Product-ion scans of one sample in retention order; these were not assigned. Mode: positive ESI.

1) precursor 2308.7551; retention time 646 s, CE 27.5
strong (>30%): 184.074
medium (5-30%): 185.076 250.993 265.749 763.582 796.762

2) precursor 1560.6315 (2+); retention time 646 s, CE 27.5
strong (>30%): 215.329 222.450 299.258 344.316 410.866 492.719 527.353 677.490 2452.717

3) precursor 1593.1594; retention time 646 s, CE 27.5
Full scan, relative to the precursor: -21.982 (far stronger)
strong (>30%): 146.982 184.074 599.502 600.508 649.519 650.522 723.496 773.515
medium (5-30%): 782.572 832.586

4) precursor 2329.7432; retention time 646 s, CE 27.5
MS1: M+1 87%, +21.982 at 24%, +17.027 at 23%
strong (>30%): 184.074
medium (5-30%): 364.922 507.389 599.507 767.261 815.245 1055.071
weak (<5%): 165.296

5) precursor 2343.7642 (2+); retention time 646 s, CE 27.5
strong (>30%): 395.036 492.766 650.538 760.589 782.585 808.590 810.606 1764.044 2213.160 4676.983

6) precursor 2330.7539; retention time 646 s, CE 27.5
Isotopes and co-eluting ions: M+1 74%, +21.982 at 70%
strong (>30%): 184.074
medium (5-30%): 760.593 810.608
weak (<5%): 592.843 787.234 979.216 1681.865 2052.400

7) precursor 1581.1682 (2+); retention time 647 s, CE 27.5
strong (>30%): 599.505 600.505 649.519 723.500 760.597 773.509 782.569 783.577 810.613 832.589

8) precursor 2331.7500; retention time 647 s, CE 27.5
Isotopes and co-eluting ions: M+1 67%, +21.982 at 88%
strong (>30%): 184.074
medium (5-30%): 760.586
weak (<5%): 487.675 761.589 1813.194 1981.188 2157.241

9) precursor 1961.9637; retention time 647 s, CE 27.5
strong (>30%): 184.074
medium (5-30%): 146.981 414.184 507.312 599.504 649.519 650.519 723.505 782.573 795.649

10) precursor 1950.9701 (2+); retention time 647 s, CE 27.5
strong (>30%): 760.594 783.595 786.602 810.603 811.614 1453.708 2280.550
medium (5-30%): 278.597 875.169 969.464

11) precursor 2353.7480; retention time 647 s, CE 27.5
strong (>30%): 184.074 599.507 649.523 782.572
medium (5-30%): 331.300 389.621 597.379 600.504 723.497 773.508

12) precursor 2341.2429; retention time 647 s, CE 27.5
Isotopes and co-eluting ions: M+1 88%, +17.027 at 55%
strong (>30%): 184.074 368.464 427.874 525.490 711.645 926.674 1761.454 1819.426 2185.421
medium (5-30%): 377.590

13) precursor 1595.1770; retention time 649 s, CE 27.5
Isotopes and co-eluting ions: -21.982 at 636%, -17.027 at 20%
strong (>30%): 184.074
weak (<5%): 125.000 146.983 185.077 649.518

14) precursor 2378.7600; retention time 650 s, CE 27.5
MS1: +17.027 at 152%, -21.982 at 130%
strong (>30%): 184.074 649.520
medium (5-30%): 650.519 702.699 715.593 773.517 782.568 832.587 2182.360 2187.403

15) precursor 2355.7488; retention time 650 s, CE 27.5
strong (>30%): 184.074
medium (5-30%): 536.105 573.681 650.069 1056.760 1415.413 1629.756
weak (<5%): 185.078

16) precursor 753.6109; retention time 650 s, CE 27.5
strong (>30%): 184.074
weak (<5%): 86.097 91.949

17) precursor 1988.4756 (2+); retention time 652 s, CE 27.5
strong (>30%): 649.520 760.591 773.515 810.603 811.611
medium (5-30%): 723.494 782.569 783.580 832.585 1546.193

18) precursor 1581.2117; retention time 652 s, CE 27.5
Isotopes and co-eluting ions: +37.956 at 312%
strong (>30%): 184.074
medium (5-30%): 185.077
weak (<5%): 125.000 689.978 1452.766 1526.541

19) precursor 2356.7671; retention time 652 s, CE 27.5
strong (>30%): 184.074
medium (5-30%): 310.738 810.599 965.273
weak (<5%): 198.089

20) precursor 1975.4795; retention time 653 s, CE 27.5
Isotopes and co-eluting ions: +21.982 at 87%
strong (>30%): 184.074
medium (5-30%): 1286.287 1434.305
weak (<5%): 198.090 257.580 275.550 374.874 382.897 465.917 1330.176

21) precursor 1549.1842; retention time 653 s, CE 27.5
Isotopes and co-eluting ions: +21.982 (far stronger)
strong (>30%): 184.074
medium (5-30%): 185.077 186.078
weak (<5%): 125.000 644.212 666.399 862.461 1015.030

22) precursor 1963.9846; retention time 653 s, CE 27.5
strong (>30%): 184.074
medium (5-30%): 221.579 235.990 698.051 792.758 817.782 835.783 1386.824 1636.392 1655.783

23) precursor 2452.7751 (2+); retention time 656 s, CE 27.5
strong (>30%): 649.519 773.512 832.585
medium (5-30%): 627.534 650.521 774.514 833.590 1642.178
weak (<5%): 824.626 1643.173

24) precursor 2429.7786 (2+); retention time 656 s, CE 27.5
strong (>30%): 649.519 650.521 773.511 774.516 832.585 833.589
medium (5-30%): 782.572 808.585 810.601 834.591

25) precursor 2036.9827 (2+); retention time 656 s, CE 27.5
strong (>30%): 649.519 650.522 773.512 832.586 833.589
medium (5-30%): 625.519 774.514 808.586 810.603 834.594

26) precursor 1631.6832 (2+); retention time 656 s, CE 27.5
strong (>30%): 649.519 650.523 773.511 832.585
medium (5-30%): 526.330 627.538 774.517 810.604 811.610 833.590

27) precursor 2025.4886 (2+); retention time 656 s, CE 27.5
strong (>30%): 649.519 650.523 773.511 774.513 810.603 832.585 833.587
medium (5-30%): 651.525 808.586 811.606

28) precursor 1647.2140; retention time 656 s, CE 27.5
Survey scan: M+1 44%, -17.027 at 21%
strong (>30%): 184.074
medium (5-30%): 185.077
weak (<5%): 125.000

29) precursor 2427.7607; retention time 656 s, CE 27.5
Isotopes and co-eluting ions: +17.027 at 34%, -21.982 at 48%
strong (>30%): 649.518 773.512 832.585
medium (5-30%): 184.074 198.089 599.505 627.539 650.520 782.573 833.588

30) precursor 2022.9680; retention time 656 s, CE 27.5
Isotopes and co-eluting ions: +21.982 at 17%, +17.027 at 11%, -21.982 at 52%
strong (>30%): 649.518 773.512 832.583
medium (5-30%): 146.982 184.074 599.503 650.521 774.516 782.570 833.586

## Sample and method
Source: Mus musculus
MS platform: Thermo Q Exactive Orbitrap
Medium: linoleic acid-enriched diet
Material: blood plasma
Treatment: dimethyl fumarate
This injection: sample source: Plasma; chromatography: Reversed phase; Thermo Acclaim C30 (150 x 2.1mm,3um); diet: LA
Study: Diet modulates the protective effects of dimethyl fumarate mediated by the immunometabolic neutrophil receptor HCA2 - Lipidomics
